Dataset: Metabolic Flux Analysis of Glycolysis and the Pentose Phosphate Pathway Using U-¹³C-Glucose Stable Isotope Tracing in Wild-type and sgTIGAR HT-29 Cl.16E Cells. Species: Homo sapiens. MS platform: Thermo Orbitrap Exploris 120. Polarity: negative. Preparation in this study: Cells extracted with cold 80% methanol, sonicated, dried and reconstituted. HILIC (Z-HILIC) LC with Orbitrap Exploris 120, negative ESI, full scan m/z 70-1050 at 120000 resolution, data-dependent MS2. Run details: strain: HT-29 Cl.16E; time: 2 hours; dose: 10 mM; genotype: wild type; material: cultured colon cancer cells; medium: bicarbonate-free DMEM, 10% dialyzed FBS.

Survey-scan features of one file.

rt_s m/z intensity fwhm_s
335 633.0728 7.4e5 2
335 305.5436 6.9e5 2
335 641.1013 6.8e5 2
335 306.5469 6.7e5 2
335 658.0649 5.5e5 3
335 684.0516 5.4e5 1
335 631.0661 5.3e5 2
335 494.0470 5.2e5 2
335 705.9996 5.2e5 1
335 642.0575 4.1e5 2
335 644.0298 4.1e5 3
335 91.0505 3.5e5 7
335 558.0649 3.4e5 1
335 114.0561 3.4e5 79
335 960.1006 3.1e5 1
335 502.0737 3.1e5 2
335 203.0230 3.0e5 2
335 657.0613 2.9e5 2
335 309.0554 2.7e5 2
335 323.0286 2.6e5 2
335 158.9391 2.5e5 2
335 692.0785 2.5e5 1
335 726.0333 2.5e5 2
335 690.0716 2.5e5 1
335 74.0247 2.4e5 3
335 571.0954 2.1e5 2
335 113.0155 2.1e5 2
335 714.0263 2.0e5 2
335 688.9969 2.0e5 1
335 946.5998 1.9e5 2
335 93.0094 1.8e5 17
335 70.6763 1.8e5 2
335 203.0866 1.2e6 2
335 193.0264 9.4e5 2
335 632.0695 8.6e5 2
335 201.0710 7.4e5 2
335 271.9260 6.3e5 2
335 628.5576 5.2e5 1
335 639.0926 4.7e5 2
335 718.0871 3.5e5 3
335 195.0331 3.4e5 2
335 196.8949 2.9e5 2
335 632.5712 2.8e5 2
335 654.0511 2.8e5 2
335 653.0477 2.7e5 2
335 822.0715 1.9e5 3
336 134.8947 8.9e5 4
336 96.9696 6.6e5 3
336 710.0606 6.6e5 3
336 136.8917 4.4e5 2
336 740.0680 3.5e5 3
336 197.0398 3.2e5 2
336 112.0122 2.8e5 2
336 738.0613 2.8e5 3
336 957.5912 2.4e5 2
336 168.9813 2.1e5 2
336 116.0354 1.8e5 1
336 956.5879 1.8e5 2
336 971.5951 1.7e5 2
336 231.0623 1.7e6 1
336 160.0251 7.5e5 1
336 732.0406 6.0e5 4
336 167.0462 4.8e5 1
336 282.0384 2.8e5 4
336 748.0153 2.8e5 3
336 85.0043 2.8e5 31
336 217.0466 2.1e5 1
336 814.0445 2.6e5 4
336 101.0244 2.4e5 2
337 116.9286 7.3e5 7
337 203.0231 2.3e5 4
337 300.0490 7.5e5 3
337 308.0759 3.2e5 3
337 306.0692 2.3e5 2
337 116.9725 2.6e5 3
337 379.0860 2.5e5 4
338 146.9660 1.7e6 4
338 305.0231 3.4e5 4
338 387.0262 2.2e5 4
338 340.0429 7.0e5 2
338 316.0544 2.1e5 2
338 526.0311 1.7e5 2
338 335.0263 3.7e5 2
338 422.0461 2.7e5 2
338 317.0577 2.3e5 2
338 131.0350 1.9e5 2
339 143.9915 4.3e5 2
339 174.0408 4.2e5 2
339 149.0365 3.9e5 1
339 130.0874 2.9e5 3
339 78.9590 1.5e6 2
339 134.8947 4.3e5 1
339 250.0462 1.8e5 2
339 354.0312 1.7e5 2
340 168.0431 8.7e5 2
340 282.9578 3.6e5 1
340 103.0401 1.9e5 2
340 133.0143 1.4e6 1
340 160.0252 9.8e5 1
340 85.0295 4.4e5 2
340 101.0244 2.7e5 2
340 116.0353 2.7e5 1
340 200.9547 1.9e5 1
340 135.0210 1.9e5 1
340 243.0986 1.8e5 1
340 168.9812 3.6e5 1
340 234.0287 2.5e5 1
340 124.0074 2.3e5 1
340 426.0128 1.1e6 1
340 265.1479 3.8e5 1
340 136.0074 2.2e5 1
340 232.0129 1.8e5 1
341 586.8542 8.4e5 3
341 338.9887 6.0e5 5
341 453.0181 4.7e5 2
341 552.9585 4.6e5 1
341 168.9894 4.5e5 22
341 554.7790 2.8e5 4
341 532.8287 2.4e5 8
341 550.9949 2.3e5 2
341 398.8860 1.8e6 5
341 412.8697 1.7e6 4
341 330.8794 6.0e5 4
341 160.9297 5.0e5 4
341 336.0693 4.7e5 2
341 434.8518 3.7e5 8
341 296.8823 3.2e5 4
341 203.0741 3.2e5 5
341 618.7853 2.1e5 4
341 174.9884 2.0e5 2
341 632.7684 1.9e5 1
341 488.8772 1.1e6 3
341 202.9323 7.8e5 5
341 203.0822 6.3e5 4
341 397.8896 5.6e5 5
341 393.1085 5.5e5 2
341 178.9601 5.0e5 2
341 684.8305 4.1e5 3
341 521.9834 3.9e5 4
341 258.9265 3.7e5 4
341 275.0448 3.0e5 3
341 607.2007 2.8e5 3
342 296.8948 1.2e6 5
342 416.8501 7.2e5 5
342 510.8589 5.9e5 5
342 608.8357 4.1e5 4
342 804.2182 4.1e5 3
342 610.7994 3.8e5 5
342 654.7635 3.6e5 5
342 300.9092 3.4e5 2
342 201.0710 1.3e6 5
342 706.8127 4.7e5 4
342 450.8381 3.0e5 8
342 458.8098 2.7e5 5
342 428.8560 2.4e5 5
342 782.8074 2.3e5 2
342 232.9024 4.8e5 5
342 316.9096 2.9e5 2
342 632.7820 2.5e5 3
342 752.7398 2.1e5 4
343 556.7867 4.3e5 5
343 352.8612 3.1e5 4
343 413.8704 3.0e5 4
343 247.0319 3.0e5 5
343 902.7654 2.6e5 4
343 218.9327 2.0e5 5
343 652.7560 2.0e5 5
343 316.8690 1.9e6 5
343 534.8046 6.6e5 5
343 260.9391 5.5e5 5
343 318.9198 4.6e5 5
343 676.7454 3.5e5 2
343 826.7717 3.4e5 4
343 300.0490 2.1e5 2
343 464.9677 2.0e5 3
343 214.8918 1.9e5 4
343 318.8768 9.7e5 9
343 728.7953 6.2e5 5
343 298.8584 4.7e5 5
343 420.8680 4.5e5 2
343 804.7900 3.7e5 3
343 518.8450 2.9e5 5
343 366.9908 2.7e5 4
343 279.9492 2.2e5 2
343 254.9132 9.7e5 2
343 120.0316 2.4e5 37
343 631.8001 1.9e5 2
343 398.9083 1.8e5 3
344 176.9443 3.0e5 4
344 174.9469 1.0e6 6
344 259.0224 3.9e5 1
344 474.8124 2.3e5 4
344 238.8996 1.7e5 2
344 630.8182 8.4e5 8
344 178.9727 4.0e5 9
344 74.0247 2.6e5 9
344 296.8694 1.9e5 2
344 924.7484 1.8e5 2
344 532.8409 1.4e6 8
344 152.9863 6.1e5 2
344 228.0626 2.0e5 2
345 194.9004 9.0e5 4
345 111.0088 7.3e5 2
345 535.0371 3.4e5 2
345 88.0404 2.7e5 6
345 540.0539 2.5e5 2
345 356.8615 2.4e5 2
345 585.0770 2.3e5 1
345 593.8021 2.3e5 3
345 641.0903 2.1e5 8
345 197.8950 1.8e6 3
345 198.8932 4.7e5 6
345 234.0287 4.0e5 2
345 581.8291 1.9e5 2
345 179.8844 2.7e5 5
345 191.0197 1.8e6 1
345 130.0874 4.0e5 32
345 679.8061 2.9e5 2
345 848.7537 2.9e5 6
346 197.8950 1.9e6 2
346 115.0037 4.5e5 1
346 265.1479 4.4e5 5
346 135.0207 3.2e5 1
346 690.7969 2.3e5 3
346 299.1183 2.2e5 2
346 290.0882 1.2e6 2
346 293.0983 1.1e6 2
346 624.1768 9.4e5 2
346 622.1701 9.0e5 2
346 194.9004 8.8e5 1
346 399.1019 5.9e5 2
346 397.0952 5.6e5 2
346 750.7772 5.1e5 7
346 301.1251 2.9e5 2
346 166.9751 2.7e5 2
346 621.1668 2.3e5 3
346 202.9690 2.0e5 4
346 322.0445 5.7e5 2
346 733.0990 2.1e5 2
346 592.8199 2.1e5 4
347 191.0197 1.4e6 4
347 117.0103 5.6e5 1
347 71.0139 1.3e6 1
347 554.8230 9.4e5 4
347 576.8050 3.6e5 3
347 229.0119 3.4e5 2
347 870.7357 2.7e5 4
347 141.0170 1.8e6 5
347 652.8002 7.8e5 7
347 641.8087 2.0e5 3
347 174.9884 2.0e5 6
347 892.7170 2.0e5 2
347 456.8461 8.9e5 4
347 238.9770 5.8e5 2
347 674.7827 3.9e5 3
347 772.7596 3.7e5 3
347 570.7971 2.1e5 3
347 794.7414 1.7e5 2
348 89.0244 8.2e5 2
348 296.9825 3.0e5 3
348 279.0351 2.7e5 2
348 333.9545 2.0e5 2
348 275.0216 1.6e6 2
348 277.0284 7.4e5 2
348 408.0117 6.2e5 2
348 278.0317 4.6e5 2
348 331.9478 4.6e5 2
348 247.0320 3.9e5 2
348 274.0253 3.9e5 2
348 238.9104 2.1e5 7
348 276.0320 2.1e5 2
348 691.0268 1.3e6 2
348 713.0087 3.4e5 2
348 810.9863 2.7e5 1
348 789.0044 1.8e5 1
348 118.0138 1.3e6 2
348 593.0498 9.0e5 2
348 137.0277 8.2e5 3
348 545.9809 7.5e5 1
348 696.0437 3.5e5 2
348 550.9979 2.5e5 2
348 150.9705 2.3e5 1
348 645.9001 2.1e5 1
349 565.0478 1.6e6 2
349 575.0812 1.4e6 2
349 241.0119 1.1e6 2
349 89.0244 1.1e6 3
349 568.0579 5.3e5 2
349 427.9643 4.5e5 1
349 119.0171 3.2e5 3
349 323.0286 2.6e5 2
349 203.0230 2.5e5 5
349 547.9234 2.5e5 1
349 598.0667 2.4e5 2
349 535.0371 2.3e5 2
349 179.0561 2.2e5 7
349 525.9407 2.1e5 1
349 201.0255 1.5e6 7
349 448.0041 6.1e5 2
349 804.0860 5.9e5 1
349 659.0400 5.8e5 1
349 639.0001 3.9e5 1
349 453.0209 2.5e5 2
349 513.0294 2.2e5 2
349 120.9808 1.2e6 1
349 508.0126 6.2e5 2
349 429.0320 6.0e5 2
349 150.9707 3.7e5 2
349 642.0747 2.8e5 1
349 170.9770 2.4e5 2
349 850.0359 2.3e5 3
350 637.0577 6.1e5 2
350 430.0356 4.8e5 2
350 197.0397 3.4e5 1
350 848.0931 2.2e5 1
350 118.0138 1.5e6 3
350 730.0770 9.1e5 2
350 195.0330 4.9e5 1
350 387.9716 3.9e5 2
350 409.9537 3.6e5 3
350 322.0447 1.8e5 2
350 158.9254 1.6e6 4
350 501.0306 1.3e6 2
350 443.0463 1.3e6 3
350 308.0054 9.3e5 3
350 311.9769 9.0e5 2
350 72.9931 8.0e5 6
350 403.0538 5.2e5 2
350 271.9843 3.8e5 2
350 119.0171 3.3e5 2
350 614.0895 2.9e5 2
350 755.0744 2.8e5 3
350 102.9703 2.6e5 2
350 712.0662 2.5e5 2
350 903.1157 2.2e5 2
350 274.0085 2.2e5 2
350 1008.6320 2.0e5 1
350 88.9880 1.8e5 2
350 232.0105 1.9e6 3
350 519.0412 1.4e6 2
350 654.0822 1.3e6 2
350 112.0517 1.1e6 2
350 865.1180 1.1e6 2
350 259.0224 5.3e5 2
350 941.1125 5.0e5 2
350 197.0398 4.4e5 1
350 523.0125 4.4e5 2
350 200.9472 3.7e5 2
350 377.0336 3.1e5 2
350 997.6415 1.8e5 1
351 963.0949 4.8e5 2
351 476.0784 2.3e5 2
351 887.1000 2.2e5 2
351 952.1029 1.9e5 2
351 892.1242 1.8e5 1
351 193.0214 1.8e5 2
351 198.9179 8.7e5 2
351 752.0597 7.4e5 3
351 244.9973 3.5e5 2
351 88.0404 2.8e5 2
351 405.9822 2.5e5 4
351 541.0230 7.1e5 4
351 134.0472 4.4e5 7
351 774.0417 3.0e5 2
351 676.0642 3.0e5 2
351 985.0757 2.2e5 2
351 364.9677 2.0e5 2
351 329.9874 6.4e5 5
351 115.0222 3.2e5 8
351 872.0181 3.1e5 2
351 300.8662 2.6e5 4
351 497.1017 1.9e5 2
352 195.0331 6.6e5 2
352 112.0122 4.2e5 3
352 113.0155 4.0e5 4
352 563.0051 3.1e5 2
352 639.0002 2.9e5 2
352 88.0404 2.7e5 1
352 758.9594 2.7e5 1
352 91.0505 2.7e5 23
352 682.9644 2.1e5 1
352 893.9999 1.9e5 1
352 111.0088 1.8e6 5
352 351.9693 4.9e5 3
352 87.0087 4.6e5 8
352 660.9825 3.4e5 2
352 547.9231 3.2e5 2
352 296.8948 3.0e5 2
352 427.9642 2.9e5 2
352 197.8950 2.4e5 3
352 780.9417 2.3e5 1
352 193.0264 1.7e6 5
352 196.0365 7.4e5 5
352 318.8768 6.1e5 4
352 197.0398 5.7e5 2
352 449.9462 2.7e5 2
352 471.9281 2.6e5 2
352 116.0256 2.6e5 5
352 175.0248 2.1e5 5
353 89.0244 6.9e5 1
